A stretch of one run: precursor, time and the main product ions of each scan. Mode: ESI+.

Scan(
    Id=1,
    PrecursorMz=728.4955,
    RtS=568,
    mass_to_charge=[117.093, 117.135, 175.137, 184.078, 186.123, 215.146, 273.183, 291.211, 331.203, 331.232, 337.105, 363.316, 442.148, 447.725, 449.300, 454.659, 505.331, 513.935, 621.436, 677.412, 684.202, 685.435, 685.563, 686.437, 687.445, 703.449, 704.478, 728.499],
    RelativeIntensity=[3, 4, 6, 3, 6, 3, 3, 5, 3, 3, 3, 3, 3, 3, 4, 3, 3, 3, 4, 3, 3, 100, 4, 51, 16, 4, 4, 4]
)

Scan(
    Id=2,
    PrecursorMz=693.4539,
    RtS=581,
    mass_to_charge=[101.055, 123.937, 132.099, 142.168, 145.010, 153.125, 177.068, 200.076, 208.919, 283.276, 288.189, 323.979, 339.185, 404.112, 437.222, 485.361, 505.349, 505.416, 522.315, 551.501, 559.406, 574.234, 577.507, 606.188, 691.445, 691.517, 691.919, 693.451],
    RelativeIntensity=[12, 12, 14, 10, 10, 12, 10, 12, 11, 13, 11, 10, 11, 11, 17, 11, 11, 11, 11, 28, 11, 10, 11, 11, 42, 11, 11, 100]
)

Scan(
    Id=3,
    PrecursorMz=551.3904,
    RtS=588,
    mass_to_charge=[137.908, 149.023, 157.081, 158.093, 183.095, 184.891, 189.023, 217.077, 245.161, 299.340, 301.141, 302.155, 321.203, 321.992, 335.210, 336.259, 345.153, 353.227, 353.266, 363.250, 381.254, 413.263, 415.296, 418.228, 476.273, 487.317, 507.287, 551.392],
    RelativeIntensity=[22, 25, 20, 24, 21, 20, 23, 24, 19, 24, 35, 22, 19, 20, 28, 19, 22, 37, 22, 29, 62, 48, 21, 18, 21, 19, 22, 100]
)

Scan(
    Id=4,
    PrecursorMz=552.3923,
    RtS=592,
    mass_to_charge=[90.121, 106.863, 120.078, 123.120, 162.905, 179.146, 185.884, 186.123, 191.003, 203.127, 205.167, 276.142, 301.128, 336.924, 343.283, 353.279, 388.873, 391.286, 408.279, 409.306, 413.263, 414.261, 473.847, 474.956, 482.969, 549.377, 550.623, 552.395],
    RelativeIntensity=[19, 18, 17, 21, 17, 18, 17, 16, 16, 16, 17, 17, 26, 15, 21, 20, 17, 19, 16, 19, 92, 42, 17, 16, 16, 40, 100, 62]
)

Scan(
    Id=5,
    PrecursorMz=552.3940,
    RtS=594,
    mass_to_charge=[122.105, 175.040, 177.111, 193.114, 200.124, 203.139, 207.142, 223.239, 233.221, 307.188, 325.199, 327.783, 359.067, 369.796, 391.296, 391.898, 394.337, 410.334, 413.270, 414.266, 415.108, 425.217, 514.991, 537.299, 549.380, 550.453, 550.628, 552.394],
    RelativeIntensity=[14, 12, 13, 14, 13, 15, 14, 13, 13, 14, 24, 13, 13, 13, 14, 13, 12, 15, 35, 13, 15, 13, 15, 12, 18, 17, 100, 48]
)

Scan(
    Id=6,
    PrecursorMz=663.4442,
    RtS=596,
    mass_to_charge=[87.045, 119.036, 161.018, 171.097, 174.045, 175.035, 219.103, 282.835, 284.812, 288.196, 350.920, 357.144, 359.202, 379.245, 412.976, 433.091, 439.206, 466.988, 495.256, 496.267, 533.392, 551.329, 551.564, 606.512, 607.394, 661.450, 661.501, 663.438],
    RelativeIntensity=[17, 19, 14, 15, 14, 17, 19, 14, 35, 17, 14, 16, 19, 14, 15, 16, 14, 14, 23, 22, 14, 26, 18, 16, 20, 100, 17, 51]
)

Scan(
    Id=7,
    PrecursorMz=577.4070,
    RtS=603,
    mass_to_charge=[146.910, 154.128, 173.136, 175.032, 176.062, 185.895, 191.108, 203.998, 217.063, 238.143, 257.110, 298.306, 302.112, 341.106, 363.253, 363.294, 364.257, 371.151, 379.241, 389.269, 407.274, 408.285, 463.335, 531.346, 574.375, 574.435, 575.414, 577.406],
    RelativeIntensity=[10, 10, 11, 10, 12, 9, 9, 17, 10, 12, 10, 14, 9, 11, 21, 21, 24, 9, 9, 16, 77, 15, 9, 11, 13, 11, 18, 100]
)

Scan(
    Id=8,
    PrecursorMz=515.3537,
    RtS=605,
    mass_to_charge=[137.104, 176.028, 210.042, 226.949, 231.062, 242.845, 283.260, 285.892, 298.794, 326.697, 355.111, 358.299, 363.787, 385.310, 413.255, 418.448, 427.274, 463.091, 467.972, 470.316, 471.332, 471.397, 473.294, 483.809, 513.175, 513.340, 513.414, 515.357],
    RelativeIntensity=[17, 9, 12, 10, 13, 14, 18, 10, 11, 10, 10, 10, 13, 12, 10, 13, 15, 13, 12, 16, 10, 14, 10, 13, 18, 14, 100, 56]
)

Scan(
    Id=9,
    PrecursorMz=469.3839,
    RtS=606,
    mass_to_charge=[87.043, 90.974, 116.052, 150.976, 162.046, 172.118, 184.888, 198.964, 205.061, 214.115, 225.073, 230.920, 231.258, 278.910, 283.273, 311.086, 320.190, 355.091, 371.360, 403.390, 412.233, 425.299, 425.345, 427.290, 429.310, 466.532, 467.336, 469.385],
    RelativeIntensity=[8, 10, 11, 7, 7, 9, 9, 7, 8, 8, 6, 8, 9, 9, 7, 7, 7, 7, 7, 7, 7, 6, 6, 8, 7, 10, 10, 100]
)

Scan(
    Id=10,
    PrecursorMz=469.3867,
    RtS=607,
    mass_to_charge=[49.074, 107.085, 118.972, 123.087, 135.005, 149.057, 151.147, 157.199, 161.134, 184.885, 229.174, 230.241, 247.258, 286.195, 302.984, 315.714, 342.091, 342.768, 347.937, 352.695, 413.340, 427.385, 446.474, 466.310, 466.352, 467.422, 467.714, 469.386],
    RelativeIntensity=[4, 4, 6, 4, 4, 6, 4, 5, 5, 4, 4, 4, 7, 5, 4, 4, 4, 4, 4, 4, 4, 5, 5, 5, 6, 4, 4, 100]
)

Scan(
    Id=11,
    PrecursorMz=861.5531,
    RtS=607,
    mass_to_charge=[88.914, 219.274, 267.120, 382.370, 415.177, 416.176, 434.203, 471.237, 472.240, 527.302, 528.304, 528.404, 529.307, 564.230, 565.239, 566.235, 579.004, 581.240, 582.250, 619.295, 620.323, 637.300, 638.295, 638.306, 675.344, 693.381, 731.408, 861.543],
    RelativeIntensity=[15, 16, 24, 16, 100, 40, 15, 72, 45, 52, 54, 15, 17, 23, 16, 19, 16, 34, 35, 32, 24, 26, 14, 14, 32, 23, 23, 19]
)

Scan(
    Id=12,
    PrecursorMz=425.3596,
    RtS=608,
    mass_to_charge=[95.087, 123.092, 162.043, 176.060, 184.888, 185.882, 216.873, 220.929, 236.934, 246.824, 281.133, 296.222, 300.198, 322.154, 341.298, 349.176, 367.387, 371.161, 371.287, 379.274, 385.170, 412.658, 425.357],
    RelativeIntensity=[7, 9, 9, 9, 11, 3, 7, 7, 6, 9, 3, 8, 6, 5, 6, 8, 8, 10, 3, 4, 6, 15, 100]
)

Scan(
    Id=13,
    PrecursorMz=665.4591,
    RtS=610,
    mass_to_charge=[87.044, 135.000, 137.013, 183.092, 193.127, 205.109, 225.039, 260.192, 306.130, 336.226, 353.229, 359.202, 371.244, 381.261, 421.164, 440.202, 451.291, 475.657, 477.322, 495.329, 505.349, 523.365, 527.366, 537.310, 551.335, 655.631, 662.777, 665.458],
    RelativeIntensity=[20, 11, 12, 10, 12, 11, 10, 11, 12, 10, 19, 11, 11, 20, 11, 12, 11, 10, 28, 14, 20, 14, 10, 13, 15, 11, 10, 100]
)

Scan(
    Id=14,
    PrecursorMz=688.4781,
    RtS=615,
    mass_to_charge=[89.060, 99.088, 153.123, 158.963, 181.951, 186.158, 190.904, 191.905, 235.156, 260.150, 306.133, 307.136, 308.144, 309.152, 311.254, 351.214, 404.192, 447.305, 475.367, 557.528, 587.496, 628.459, 641.895, 645.365, 685.438, 686.096, 686.446, 688.472],
    RelativeIntensity=[13, 12, 12, 11, 13, 12, 11, 23, 13, 11, 15, 13, 21, 15, 12, 12, 22, 13, 12, 12, 12, 18, 12, 14, 36, 14, 35, 100]
)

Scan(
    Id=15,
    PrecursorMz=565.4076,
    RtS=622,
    mass_to_charge=[86.095, 118.097, 195.152, 223.120, 270.819, 282.277, 283.284, 309.326, 310.312, 311.314, 327.338, 329.336, 337.087, 349.238, 363.162, 364.178, 377.265, 381.265, 405.302, 409.288, 410.286, 419.234, 454.999, 473.130, 513.432, 547.564, 558.674, 565.405],
    RelativeIntensity=[12, 12, 12, 12, 14, 100, 18, 27, 96, 18, 33, 13, 11, 21, 19, 12, 12, 13, 19, 27, 11, 21, 11, 13, 13, 11, 12, 75]
)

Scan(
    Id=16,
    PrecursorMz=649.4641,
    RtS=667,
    mass_to_charge=[176.072, 229.064, 233.066, 304.150, 319.180, 321.037, 325.253, 346.787, 357.125, 363.183, 365.133, 368.992, 379.211, 389.225, 407.211, 413.994, 415.277, 425.208, 430.971, 475.295, 536.333, 537.330, 538.351, 588.561, 622.516, 646.824, 647.440, 649.465],
    RelativeIntensity=[15, 13, 13, 13, 13, 17, 13, 12, 14, 15, 13, 14, 13, 14, 15, 13, 15, 14, 15, 16, 16, 16, 13, 13, 18, 13, 55, 100]
)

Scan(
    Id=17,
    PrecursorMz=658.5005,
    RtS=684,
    mass_to_charge=[79.891, 135.014, 158.961, 177.111, 179.080, 205.073, 225.117, 226.951, 237.148, 276.952, 333.012, 337.149, 342.187, 496.258, 521.031, 538.675, 544.360, 545.388, 546.377, 547.368, 571.936, 573.021, 593.017, 631.303, 643.609, 655.439, 656.491, 658.503],
    RelativeIntensity=[12, 12, 12, 14, 15, 12, 16, 28, 16, 12, 16, 14, 14, 14, 13, 12, 18, 13, 35, 15, 13, 13, 18, 13, 12, 12, 36, 100]
)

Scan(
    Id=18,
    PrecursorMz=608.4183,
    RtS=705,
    mass_to_charge=[90.978, 117.090, 134.998, 162.048, 175.056, 177.159, 242.848, 283.260, 293.181, 310.311, 319.209, 329.235, 346.210, 383.136, 399.236, 487.326, 515.379, 517.466, 523.330, 559.337, 570.848, 588.885, 604.106, 604.409, 605.375, 606.348, 606.681, 608.423],
    RelativeIntensity=[11, 9, 9, 12, 14, 17, 11, 10, 12, 11, 11, 14, 12, 13, 10, 14, 11, 14, 11, 12, 11, 19, 11, 11, 14, 11, 11, 100]
)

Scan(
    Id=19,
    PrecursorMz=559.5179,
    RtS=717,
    mass_to_charge=[65.968, 90.977, 157.122, 176.065, 188.002, 210.048, 213.888, 217.078, 219.061, 226.951, 263.131, 293.090, 296.893, 357.148, 371.253, 380.817, 405.701, 407.220, 410.975, 411.979, 467.538, 491.174, 502.353, 513.346, 514.378, 515.329, 557.433, 559.520],
    RelativeIntensity=[12, 12, 10, 11, 14, 12, 9, 10, 14, 12, 9, 10, 11, 9, 10, 10, 11, 12, 12, 11, 9, 11, 9, 10, 9, 30, 12, 100]
)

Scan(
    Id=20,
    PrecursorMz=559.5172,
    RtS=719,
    mass_to_charge=[90.978, 99.963, 140.973, 158.968, 162.049, 163.001, 175.946, 176.067, 188.026, 190.018, 200.948, 206.884, 216.920, 218.919, 226.948, 230.038, 233.823, 242.282, 270.002, 270.986, 317.974, 330.145, 356.063, 422.872, 441.146, 472.986, 557.417, 559.515],
    RelativeIntensity=[18, 19, 28, 17, 29, 17, 17, 22, 17, 15, 19, 16, 48, 18, 37, 15, 21, 18, 20, 21, 16, 18, 16, 16, 19, 16, 26, 100]
)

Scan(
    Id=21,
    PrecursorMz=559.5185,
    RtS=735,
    mass_to_charge=[88.050, 90.979, 120.989, 158.966, 162.045, 170.967, 200.954, 212.098, 216.921, 218.915, 225.111, 225.893, 226.953, 258.160, 279.079, 284.945, 295.918, 315.000, 318.325, 358.069, 362.109, 385.216, 420.879, 498.297, 515.328, 557.417, 557.490, 559.517],
    RelativeIntensity=[13, 18, 17, 23, 13, 10, 11, 12, 11, 13, 26, 12, 18, 14, 13, 11, 12, 13, 12, 15, 11, 11, 11, 12, 31, 13, 18, 100]
)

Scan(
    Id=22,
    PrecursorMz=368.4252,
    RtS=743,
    mass_to_charge=[108.081, 133.104, 137.041, 149.057, 162.043, 162.999, 167.162, 170.909, 175.064, 177.066, 183.178, 184.070, 184.172, 184.896, 185.897, 200.889, 234.206, 243.115, 256.301, 295.258, 311.296, 324.318, 325.341, 349.317, 350.332, 353.191, 366.396, 368.424],
    RelativeIntensity=[8, 5, 7, 5, 7, 7, 8, 5, 9, 5, 5, 4, 6, 7, 8, 6, 6, 8, 5, 7, 5, 12, 9, 7, 6, 5, 6, 100]
)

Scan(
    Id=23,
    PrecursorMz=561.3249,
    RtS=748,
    mass_to_charge=[90.980, 108.947, 123.940, 158.968, 176.063, 188.975, 218.918, 221.961, 223.191, 270.976, 281.289, 301.206, 319.049, 374.207, 397.291, 404.960, 421.262, 488.098, 493.025, 503.395, 515.315, 516.354, 526.435, 558.445, 559.379, 559.438, 559.520, 561.325],
    RelativeIntensity=[12, 11, 13, 15, 13, 13, 10, 10, 16, 11, 11, 12, 10, 11, 12, 11, 11, 11, 15, 11, 17, 13, 13, 11, 68, 23, 51, 100]
)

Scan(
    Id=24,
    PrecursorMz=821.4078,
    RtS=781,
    mass_to_charge=[87.041, 140.101, 154.118, 155.117, 156.171, 158.114, 158.152, 160.080, 161.111, 293.174, 298.021, 342.344, 342.885, 354.882, 389.253, 413.032, 468.401, 489.329, 546.988, 603.831, 619.366, 634.933, 685.438, 685.515, 685.547, 686.440, 719.068, 819.354],
    RelativeIntensity=[7, 6, 6, 11, 6, 7, 6, 6, 6, 5, 6, 8, 6, 5, 6, 5, 6, 6, 5, 6, 5, 5, 100, 8, 8, 44, 5, 8]
)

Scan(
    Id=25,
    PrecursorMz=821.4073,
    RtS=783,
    mass_to_charge=[156.089, 156.111, 156.143, 157.166, 158.098, 158.154, 159.103, 160.127, 204.978, 218.920, 226.952, 353.931, 354.945, 360.997, 420.882, 532.977, 537.391, 568.939, 610.925, 623.007, 671.315, 674.682, 685.433, 685.567, 686.432, 687.437, 786.018, 818.625],
    RelativeIntensity=[15, 10, 27, 11, 13, 12, 17, 11, 14, 11, 10, 11, 12, 12, 10, 14, 10, 13, 10, 11, 12, 13, 100, 11, 68, 51, 11, 11]
)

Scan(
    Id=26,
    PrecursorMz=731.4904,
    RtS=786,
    mass_to_charge=[166.094, 210.886, 226.950, 242.841, 271.005, 387.255, 392.968, 453.218, 478.988, 511.823, 516.995, 551.339, 593.379, 604.666, 664.943, 680.914, 685.433, 686.439, 686.537, 687.442, 687.530, 688.442, 689.457, 704.474, 728.014, 728.464, 728.995, 729.475],
    RelativeIntensity=[4, 4, 9, 4, 4, 5, 5, 5, 4, 4, 4, 5, 5, 5, 4, 4, 13, 100, 7, 91, 7, 21, 15, 4, 4, 5, 8, 4]
)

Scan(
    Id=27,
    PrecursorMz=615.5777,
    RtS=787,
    mass_to_charge=[135.004, 158.967, 162.048, 200.961, 208.951, 215.969, 216.923, 218.924, 226.953, 227.948, 232.093, 235.052, 260.158, 291.221, 315.982, 345.002, 346.999, 351.945, 352.785, 354.868, 361.134, 400.798, 438.187, 499.096, 515.315, 612.893, 613.400, 615.581],
    RelativeIntensity=[28, 35, 11, 14, 13, 12, 14, 13, 15, 12, 11, 11, 14, 12, 11, 11, 11, 11, 13, 13, 11, 11, 13, 14, 11, 12, 12, 100]
)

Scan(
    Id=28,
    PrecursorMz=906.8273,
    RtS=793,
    mass_to_charge=[90.978, 124.086, 197.154, 226.950, 229.960, 242.285, 294.934, 362.927, 427.853, 430.915, 431.909, 490.871, 498.902, 531.969, 566.889, 567.841, 574.745, 575.546, 578.880, 608.392, 634.870, 634.964, 662.916, 694.824, 698.966, 702.869, 838.835, 861.508],
    RelativeIntensity=[15, 14, 14, 100, 12, 40, 13, 98, 13, 93, 20, 13, 38, 14, 31, 14, 13, 12, 13, 20, 21, 14, 13, 13, 13, 15, 12, 14]
)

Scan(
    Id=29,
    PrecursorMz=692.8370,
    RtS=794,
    mass_to_charge=[80.950, 98.916, 113.856, 158.964, 175.032, 206.910, 216.920, 218.916, 225.777, 226.950, 232.933, 286.050, 349.819, 352.899, 354.901, 361.844, 362.923, 419.282, 420.882, 421.899, 422.897, 510.844, 549.479, 551.480, 552.515, 556.796, 608.383, 663.474],
    RelativeIntensity=[15, 16, 12, 20, 15, 10, 40, 22, 10, 100, 14, 11, 11, 36, 12, 12, 12, 13, 11, 12, 12, 10, 11, 11, 12, 11, 12, 10]
)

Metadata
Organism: Pseudomonas aeruginosa
Instrument: maXis
Preparation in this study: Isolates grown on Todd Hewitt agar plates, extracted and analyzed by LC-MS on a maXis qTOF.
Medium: Todd Hewitt agar
Material: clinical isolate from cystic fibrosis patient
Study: CF Strains Todd Hewitt Agar
